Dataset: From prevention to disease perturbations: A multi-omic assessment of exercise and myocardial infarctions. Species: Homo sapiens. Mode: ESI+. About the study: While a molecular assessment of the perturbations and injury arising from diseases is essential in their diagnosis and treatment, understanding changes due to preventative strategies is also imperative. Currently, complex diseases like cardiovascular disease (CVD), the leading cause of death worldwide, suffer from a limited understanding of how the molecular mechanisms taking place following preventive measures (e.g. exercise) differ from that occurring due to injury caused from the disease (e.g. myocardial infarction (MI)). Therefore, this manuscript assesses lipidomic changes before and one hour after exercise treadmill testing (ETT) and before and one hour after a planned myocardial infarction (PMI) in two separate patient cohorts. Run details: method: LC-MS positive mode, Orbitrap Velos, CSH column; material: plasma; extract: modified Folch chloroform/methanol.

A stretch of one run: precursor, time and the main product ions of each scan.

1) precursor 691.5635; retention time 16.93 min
mz	184.0733	185.0768	186.0776
height	100.00	26.03	10.58

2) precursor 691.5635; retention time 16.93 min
mz	184.0520	185.0082	672.5940
height	100.00	20.84	11.80

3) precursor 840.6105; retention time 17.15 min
mz	184.0343	627.5342	657.4535	781.4490	782.5534	802.4765	803.6031	814.9190
height	45.09	14.38	14.44	92.24	100.00	80.42	13.60	4.63

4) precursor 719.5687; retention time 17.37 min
mz	184.0622	595.4832	701.5604
height	100.00	40.67	15.10

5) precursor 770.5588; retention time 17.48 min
mz	184.0531	184.9963	645.4725	646.4553
height	100.00	19.89	19.07	14.66

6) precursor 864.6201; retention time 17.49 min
mz	146.9818	184.0743	502.3291	596.4715	599.5024	621.4847	623.4904	720.4655	745.4772	804.5508
height	80.47	16.11	23.27	52.69	24.49	100.00	23.32	28.49	34.84	22.49

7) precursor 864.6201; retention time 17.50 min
mz	502.4778	528.3688	580.2495	779.6030	803.9777	804.6414	805.5490	806.6209	828.6307	846.6634
height	6.70	4.45	4.45	76.56	4.17	100.00	11.84	44.48	6.35	5.49

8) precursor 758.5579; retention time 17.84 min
mz	184.0523	185.0024	633.4928	634.4850
height	100.00	18.29	23.00	10.62

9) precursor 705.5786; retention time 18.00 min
mz	184.0776	185.0549	686.6238
height	100.00	19.59	13.02

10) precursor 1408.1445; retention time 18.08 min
mz	703.7032	704.5726	705.4884	886.7069	887.6360	888.5809
height	90.09	100.00	20.36	54.44	74.66	18.44

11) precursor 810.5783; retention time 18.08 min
mz	124.9996	184.0732	185.0768	186.0775	187.0811
height	4.72	100.00	37.43	34.40	7.23

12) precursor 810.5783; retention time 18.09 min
mz	184.0308	184.9874	186.0301	187.1496
height	100.00	53.08	39.16	6.98

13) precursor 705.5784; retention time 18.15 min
mz	184.0286	184.9934	686.5001
height	100.00	20.41	13.00

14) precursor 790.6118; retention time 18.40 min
mz	184.0504	524.3315	649.5586	730.5232	731.5261
height	100.00	9.19	6.85	10.96	41.75

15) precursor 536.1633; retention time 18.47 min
mz	147.0657	149.0448	221.0844	223.0637	281.0511	299.0618	326.9659	341.0178	344.9765	415.0368
height	22.38	35.89	12.73	7.97	100.00	40.60	18.51	14.92	13.44	30.57

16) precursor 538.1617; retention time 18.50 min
mz	147.0656	149.0448	281.0511	282.0514	283.0482	299.0615	301.0589	328.9637	343.0148	417.0348
height	36.74	60.60	90.82	43.80	100.00	35.64	39.84	20.47	18.99	62.65

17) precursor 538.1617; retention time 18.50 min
mz	281.0601	282.0727	283.0482	504.0945	505.1212	520.0970	521.1000
height	9.44	5.03	11.02	4.82	43.26	12.55	100.00

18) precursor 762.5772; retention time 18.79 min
mz	184.0733	185.0768	186.0775	187.0811
height	100.00	39.58	38.48	7.75

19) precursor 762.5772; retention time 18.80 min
mz	184.0833	185.0802	186.0562	187.0623
height	100.00	44.29	35.13	5.69

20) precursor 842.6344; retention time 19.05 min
mz	146.9816	184.0732	513.2341	637.5185	659.4997	783.4922
height	35.52	31.42	4.02	16.58	100.00	14.47

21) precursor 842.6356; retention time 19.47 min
mz	183.9714	782.6010	783.5184	784.6613
height	25.73	13.34	84.86	100.00

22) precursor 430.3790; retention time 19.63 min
mz	164.0832	165.0910	205.1223	430.3799
height	17.33	28.37	5.99	100.00

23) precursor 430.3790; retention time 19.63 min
mz	163.1509	164.0952	165.0823	166.0834	205.1110	219.2173	387.2977	401.3389	411.3767	412.3571
height	8.43	58.37	100.00	11.72	60.24	6.70	19.25	9.31	9.28	7.13

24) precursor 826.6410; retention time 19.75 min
mz	184.0828	462.3818	464.4270	627.5909	643.5030	766.6171	767.5371	768.5378	796.0359	808.8124
height	51.90	4.15	9.58	10.03	7.83	11.45	100.00	51.71	4.56	7.10

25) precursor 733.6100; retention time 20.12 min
mz	184.0677	185.0619	714.6407
height	100.00	16.10	15.23

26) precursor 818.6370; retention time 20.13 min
mz	184.0488	758.6766	759.5796	760.6208
height	74.61	4.62	11.57	100.00

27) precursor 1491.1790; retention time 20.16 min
mz	731.5472	732.5283	760.5696	761.5096	774.5853	943.5851	944.4923
height	55.86	11.74	88.96	17.10	9.46	100.00	24.06

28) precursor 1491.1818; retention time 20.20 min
mz	731.7103	732.6528	733.6060	760.6829	761.6268	762.6224	775.6486	943.7753	944.7042	945.6349
height	44.82	52.15	10.02	69.04	80.22	13.83	8.47	72.90	100.00	21.92

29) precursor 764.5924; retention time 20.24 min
mz	184.0733	185.0768	186.0775	187.0812
height	100.00	42.70	39.70	8.83

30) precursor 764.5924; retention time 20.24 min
mz	184.0299	185.0318	186.0261	187.0362
height	100.00	53.17	47.68	11.70

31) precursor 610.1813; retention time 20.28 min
mz	147.0656	149.0448	221.0843	266.9990	281.0511	285.0096	299.0617	355.0700	400.9846	415.0368
height	9.15	14.92	38.13	22.17	28.47	21.98	11.83	100.00	20.29	10.91

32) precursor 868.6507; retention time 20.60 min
mz	502.3713	506.3970	808.6460	809.7721	810.6729
height	9.14	5.12	14.37	15.87	100.00

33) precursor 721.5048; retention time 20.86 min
mz	184.0616	281.9361	561.3736	597.7374	663.3418	664.3018
height	100.00	8.11	5.41	18.02	52.44	7.71

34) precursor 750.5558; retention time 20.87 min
mz	146.9819	184.0731	185.0767	186.0779	495.2554	626.5162
height	10.19	100.00	18.95	8.15	6.26	6.07

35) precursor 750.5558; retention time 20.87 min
mz	184.0581	359.2509	364.3385	390.3011	392.2984	393.2969	611.5899	626.5819	663.4766	732.5956
height	25.59	29.27	22.12	47.53	100.00	18.16	74.46	32.54	15.92	16.27

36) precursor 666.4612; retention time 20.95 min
mz	441.2093	442.2117	496.2687	497.2718	498.2748	552.3321	553.3351	554.3378	609.3967	610.4003
height	11.71	8.25	35.23	100.00	95.80	9.79	55.47	92.19	9.47	30.47

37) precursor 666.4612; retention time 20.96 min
mz	553.3492	554.2911	608.5883	609.4348	610.3327
height	9.01	12.66	4.33	36.96	100.00

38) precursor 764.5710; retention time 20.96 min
mz	361.2827	378.2875	387.2961	404.2632	623.6268	663.6390	746.5923
height	9.16	100.00	42.26	43.55	9.95	7.37	21.42

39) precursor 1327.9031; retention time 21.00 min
mz	439.2135	495.2628	496.3129	552.4551	607.5488	608.4028	609.4100	663.5968	664.6074	665.5639
height	14.64	20.51	31.25	30.18	22.19	46.44	14.83	64.11	100.00	49.85

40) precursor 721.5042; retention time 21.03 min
mz	184.1038	185.0589	186.0406	478.3027	479.3563	480.3529	482.5126	566.6101	663.5148	704.6926
height	100.00	43.07	40.62	12.99	12.59	29.10	5.28	7.27	26.66	4.64

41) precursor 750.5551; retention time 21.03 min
mz	184.1028	361.3764	390.3183	392.3674	625.6414	626.7257	663.4672	664.6060	732.5914
height	7.23	7.09	100.00	14.93	9.09	14.05	20.31	5.21	9.90

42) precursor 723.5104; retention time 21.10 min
mz	184.0731	185.0766	186.0775	495.2318
height	100.00	30.79	13.37	4.33

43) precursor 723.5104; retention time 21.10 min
mz	183.9976	185.0153	186.0429	598.6528	599.5629	625.5101	663.4233	664.4716	705.4929	706.5133
height	100.00	34.11	23.63	5.11	4.21	31.10	20.48	21.09	13.65	7.08

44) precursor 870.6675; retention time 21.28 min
mz	157.8349	184.0734	218.7618	309.2823	365.8338	438.3943	695.5029	765.8451	829.0339	841.0599
height	6.19	100.00	6.76	13.85	6.75	7.11	6.31	6.35	6.15	6.86

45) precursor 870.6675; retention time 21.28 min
mz	810.8998	811.6254	812.6871
height	5.09	15.91	100.00

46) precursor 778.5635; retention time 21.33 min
mz	385.2724	386.2501	387.2603	390.2650	392.2745	393.2793	394.2610	637.4872	760.5441	778.5560
height	19.65	35.23	20.96	15.17	68.99	100.00	50.39	7.04	47.51	5.04

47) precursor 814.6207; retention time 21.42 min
mz	184.0245	185.0343	186.0237	367.1746	530.2711	771.5006	796.5952
height	100.00	25.00	6.69	6.37	4.68	23.51	7.47

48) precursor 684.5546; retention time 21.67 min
mz	293.2006	311.1965	339.2638	385.2556	429.0369	649.4835	667.4832
height	5.54	10.47	100.00	9.03	4.49	7.93	50.05

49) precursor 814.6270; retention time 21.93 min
mz	184.0384	185.0103	186.0276	754.5861	795.7046	796.7335
height	100.00	13.13	6.05	10.37	7.57	5.84

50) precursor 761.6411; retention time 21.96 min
mz	184.0607	184.9962	742.6752	743.6852
height	100.00	17.80	16.08	4.01

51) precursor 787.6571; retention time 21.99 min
mz	184.0599	185.0673	186.0693	769.6212
height	100.00	25.95	9.42	25.46

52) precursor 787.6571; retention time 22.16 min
mz	184.0486	185.0358	186.0133	769.6196
height	100.00	23.22	7.28	25.81

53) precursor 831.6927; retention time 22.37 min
mz	184.0202	813.6807	831.6827
height	100.00	9.58	16.20

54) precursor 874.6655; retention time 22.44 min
mz	184.0128	814.5504	815.5244
height	100.00	7.46	5.32

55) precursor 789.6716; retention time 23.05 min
mz	184.0613	185.0316	186.0428	770.5952	771.6619
height	100.00	25.59	7.70	7.20	22.69

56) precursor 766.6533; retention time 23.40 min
mz	184.0734	236.2374	250.2532	252.2688	264.2684	265.2718	282.2792	588.6080
height	36.18	21.06	4.43	12.40	100.00	10.13	11.73	5.12

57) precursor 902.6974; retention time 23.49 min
mz	184.0532	592.4899	719.7146	842.6544	843.6362	883.6616	884.6420	902.7027
height	100.00	8.58	4.72	25.61	16.65	8.67	7.17	31.93

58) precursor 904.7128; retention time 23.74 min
mz	184.0409	592.4828	721.7346	843.7017	844.6430	845.7220	885.6076	886.6599	887.7222
height	91.31	8.07	5.34	18.18	100.00	28.93	9.49	7.60	4.06

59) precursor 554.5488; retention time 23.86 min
mz	270.3048	283.2882	298.3165	311.3295	554.5458
height	26.27	6.19	8.31	24.88	100.00

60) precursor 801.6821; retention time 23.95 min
mz	184.0592	783.6917
height	100.00	22.99

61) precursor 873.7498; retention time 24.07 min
mz	183.9991	184.0733	185.0761	540.3675	599.4482	634.3885	635.3869	654.6236	690.5573	778.6114
height	6.99	100.00	10.60	10.10	7.96	7.22	20.65	19.64	10.75	9.43

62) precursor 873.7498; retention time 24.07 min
mz	635.4647	690.0313	690.6650	814.6533	837.6510	838.7089	839.6501	854.9781	855.7354	856.6703
height	72.77	14.52	32.20	21.40	100.00	62.26	20.48	57.83	85.63	24.06

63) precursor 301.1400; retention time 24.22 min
mz	157.0627	177.2242	209.1739	245.1764	254.2061	269.0144	273.2097	282.1223	283.1531	284.0880
height	6.68	7.58	4.81	100.00	10.30	5.45	6.66	9.91	33.44	6.29

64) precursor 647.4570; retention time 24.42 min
mz	189.1644	347.1781	348.1816	385.2303	403.2410	441.2931	442.2961	591.3976	592.4016	647.4598
height	0.67	2.96	0.78	1.46	1.23	12.95	5.11	2.67	1.47	100.00

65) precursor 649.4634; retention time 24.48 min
mz	347.6543	348.8115	386.7701	441.7191	442.4905	443.3625	536.4498	591.7014	592.5068	593.4430
height	4.18	8.38	15.95	88.98	100.00	9.56	4.04	10.40	55.57	7.82

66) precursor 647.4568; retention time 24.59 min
mz	147.1169	189.1640	291.1144	347.1772	385.2292	403.2400	441.2920	442.2948	591.3962	647.4583
height	0.78	0.81	0.69	4.03	1.38	1.11	11.99	1.73	3.30	100.00

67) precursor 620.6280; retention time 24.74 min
mz	250.2533	251.2566	253.2723	264.2687	265.2718	266.2839	282.2793	283.2824	354.3734	602.6221
height	28.39	28.42	12.93	93.41	100.00	38.09	24.39	25.12	17.82	27.71

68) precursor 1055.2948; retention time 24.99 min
mz	280.9978	340.9616	355.0293	356.1125	357.0075	429.0508	430.2506	502.9872	505.0597	1039.0782
height	52.98	20.52	100.00	45.09	42.50	40.28	21.26	24.10	19.54	21.26

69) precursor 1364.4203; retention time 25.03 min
mz	752.3370	753.4691	999.6238	1248.7914	1279.0997	1303.6921	1320.4318	1327.2744	1345.7244	1346.7443
height	57.30	50.27	15.37	16.78	14.74	28.92	19.82	19.87	100.00	42.32

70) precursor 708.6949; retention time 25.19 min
mz	411.2542	523.5590	581.3727	632.6719	648.5568	650.5825	663.4726	673.6638	690.7275	691.6031
height	7.37	11.95	6.00	70.46	5.43	100.00	16.35	8.35	32.50	13.12

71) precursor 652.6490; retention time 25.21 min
mz	266.2845	268.2999	280.2997	284.2947	298.3102	316.3210	354.3730	368.3884	616.6388	634.6487
height	5.62	9.23	9.87	12.01	21.44	4.39	10.03	5.47	6.15	100.00

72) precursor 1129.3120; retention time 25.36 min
mz	281.0040	341.1162	355.0462	356.0067	357.0646	429.0789	430.1451	431.0551	503.2162	727.5309
height	10.61	11.32	32.89	12.16	10.28	32.18	18.85	18.68	7.94	100.00

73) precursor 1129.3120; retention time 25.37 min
mz	267.0939	281.0388	341.0005	342.0984	355.1001	356.0849	429.0757	430.0872	503.1282	1112.1639
height	17.57	30.59	34.33	19.01	91.89	40.92	100.00	61.18	28.25	22.30

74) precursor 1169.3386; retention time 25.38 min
mz	561.0969	739.7977	807.7051	950.2262	1034.8818	1041.7090	1085.6464	1110.7109	1151.8881	1152.7366
height	17.22	20.43	16.07	17.83	20.52	18.51	24.00	55.12	41.76	100.00

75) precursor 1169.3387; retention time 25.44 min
mz	752.7709	869.9016	1037.3203	1041.2111	1084.2949	1109.6819	1124.0013	1150.9996	1151.8729	1160.5144
height	20.62	17.11	15.47	15.91	20.80	27.03	23.01	65.18	100.00	14.69

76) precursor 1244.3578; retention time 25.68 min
mz	771.5487	896.1881	1047.0229	1159.8700	1185.9050	1209.0055	1209.9414	1215.5723	1227.0137	1227.9788
height	10.25	7.19	7.59	8.71	9.50	21.03	15.87	12.07	100.00	44.58

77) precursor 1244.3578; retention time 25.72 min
mz	895.9597	896.8458	1111.9857	1185.8239	1205.3846	1208.1737	1223.9470	1225.4630	1226.1685	1227.0609
height	16.07	15.26	17.11	18.01	19.58	16.27	16.94	25.23	100.00	46.86

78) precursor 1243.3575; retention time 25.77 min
mz	922.7554	1110.8513	1112.0232	1183.2709	1208.0267	1211.0475	1225.0659	1226.0548
height	6.52	6.08	4.22	5.38	7.62	4.63	100.00	72.97

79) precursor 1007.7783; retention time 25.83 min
mz	184.0729	597.4906	619.4628	667.4689	922.6973	943.7373	947.7079	949.7141	988.6277	989.6601
height	37.35	7.17	11.67	8.64	100.00	8.50	70.95	48.12	16.05	7.87

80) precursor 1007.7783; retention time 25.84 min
mz	921.7581	922.7642	946.7747	947.7672	948.7451	949.7745	974.2720	988.8172	989.8239	990.7785
height	23.95	100.00	7.89	60.40	64.70	43.33	5.28	8.16	14.93	5.35

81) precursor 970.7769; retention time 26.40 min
mz	623.8821	624.5916	625.3607	626.3945	649.5411	651.5582	695.5593	696.5172	952.8012	953.7264
height	96.04	100.00	41.11	4.91	5.68	20.07	4.62	12.66	25.76	27.00

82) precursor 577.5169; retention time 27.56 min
mz	135.1549	239.2302	247.2367	263.2521	265.2306	313.2896	319.2639	320.2690	321.2873	577.5140
height	12.63	41.85	20.02	11.03	78.66	18.44	11.74	15.75	15.17	100.00

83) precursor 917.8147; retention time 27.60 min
mz	577.5844	578.5938	599.4309	611.6652	613.6671	635.5360	647.5926	649.5878	661.6683	899.7947
height	19.37	25.76	20.95	36.85	67.55	100.00	84.96	21.91	43.85	21.21

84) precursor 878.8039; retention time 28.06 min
mz	576.8472	577.8411	578.6254	579.4987	580.5249	603.6605	604.5880	605.5187	860.8242	861.8323
height	8.52	56.25	100.00	55.18	6.57	24.24	66.21	35.33	13.72	12.65

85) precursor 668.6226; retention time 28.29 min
mz	369.3048	370.3487	371.3411	651.6896
height	39.92	100.00	57.91	6.74

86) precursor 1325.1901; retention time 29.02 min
mz	266.3340	673.6522	674.8073	712.7833	1163.3088	1228.8837	1279.0459	1294.2507	1295.1160	1307.3018
height	14.83	28.39	30.51	16.13	22.49	19.82	29.32	89.78	100.00	46.13

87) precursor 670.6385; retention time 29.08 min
mz	283.3376	301.2682	303.2589	370.3131	371.3645	555.4531	610.3716	612.0306	652.5508	653.6567
height	23.46	19.58	100.00	78.72	54.02	21.28	13.94	17.99	60.64	79.15

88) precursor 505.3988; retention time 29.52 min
mz	253.0138	387.0584	437.2001	445.3888	446.8134	447.5234	469.3389	487.2468	488.3516	497.0167
height	25.50	14.41	12.51	39.13	29.41	16.57	13.43	100.00	20.64	86.63

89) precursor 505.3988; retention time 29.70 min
mz	420.1243	423.1915	445.1265	446.0097	447.1967	469.2530	487.3240	488.5945	496.8824	497.5105
height	18.45	19.34	42.09	19.06	86.50	28.74	93.85	23.86	100.00	19.95

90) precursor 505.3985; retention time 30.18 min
mz	388.9939	445.2942	446.2247	447.2182	463.5478	469.2473	486.7479	487.3978	497.0221	505.3915
height	20.85	38.38	20.02	33.89	17.49	14.43	13.33	53.12	100.00	74.66

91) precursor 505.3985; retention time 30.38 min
mz	329.2837	387.0347	389.0457	445.2032	446.0761	447.2054	487.2543	488.2247	496.7079	497.5783
height	18.80	30.20	41.40	34.67	16.98	46.62	73.23	36.90	100.00	41.71

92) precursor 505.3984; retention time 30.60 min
mz	420.0705	420.8698	445.3707	446.0063	447.0155	463.2833	470.0197	487.3771	488.4552	496.9894
height	26.25	20.52	27.98	22.56	24.38	22.47	20.31	76.22	39.33	100.00

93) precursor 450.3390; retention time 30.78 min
mz	141.1357	272.2562	290.2330	365.0909	375.0700	390.2138	391.3737	392.9231	432.4618	433.3015
height	16.07	15.54	13.70	29.85	14.65	31.46	100.00	34.25	59.23	40.11

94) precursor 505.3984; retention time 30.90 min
mz	253.0014	329.2927	419.8855	445.0355	446.0169	447.0944	469.7400	486.7043	487.3781	496.9850
height	10.11	8.10	14.00	19.54	18.80	32.91	10.62	15.56	42.38	100.00

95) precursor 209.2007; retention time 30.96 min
mz	100.1313	139.1215	149.0142	166.1843	167.0245	182.1737	191.0276
height	6.41	27.08	100.00	5.90	51.76	28.00	72.17

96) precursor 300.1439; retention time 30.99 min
mz	199.1000	222.2640	240.2637	241.1258	245.1401	256.0641	272.2798	282.3137	283.1621
height	16.67	29.63	34.80	10.12	52.89	28.96	8.60	100.00	15.30

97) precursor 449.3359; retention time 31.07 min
mz	99.1333	141.1401	142.1540	290.2518	291.1754	308.3637	309.1626	389.3144	431.3305	449.3414
height	20.47	55.47	38.75	61.57	55.22	20.86	30.76	17.86	25.68	100.00

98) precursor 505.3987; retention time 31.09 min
mz	253.1185	386.9241	419.4110	421.0244	445.1310	447.0267	487.3586	488.2527	496.8111	497.4214
height	20.17	16.26	19.35	29.03	22.90	40.09	44.26	25.00	100.00	27.22

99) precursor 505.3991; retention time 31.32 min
mz	252.9755	419.9661	421.0730	423.4364	445.2179	447.2618	469.1665	487.3609	488.2650	496.9716
height	12.92	17.27	15.10	18.68	13.33	33.35	15.27	40.33	13.48	100.00

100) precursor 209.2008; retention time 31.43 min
mz	100.0818	139.1340	149.0149	167.0508	182.2306	191.0010
height	6.93	28.15	100.00	55.71	29.57	88.53
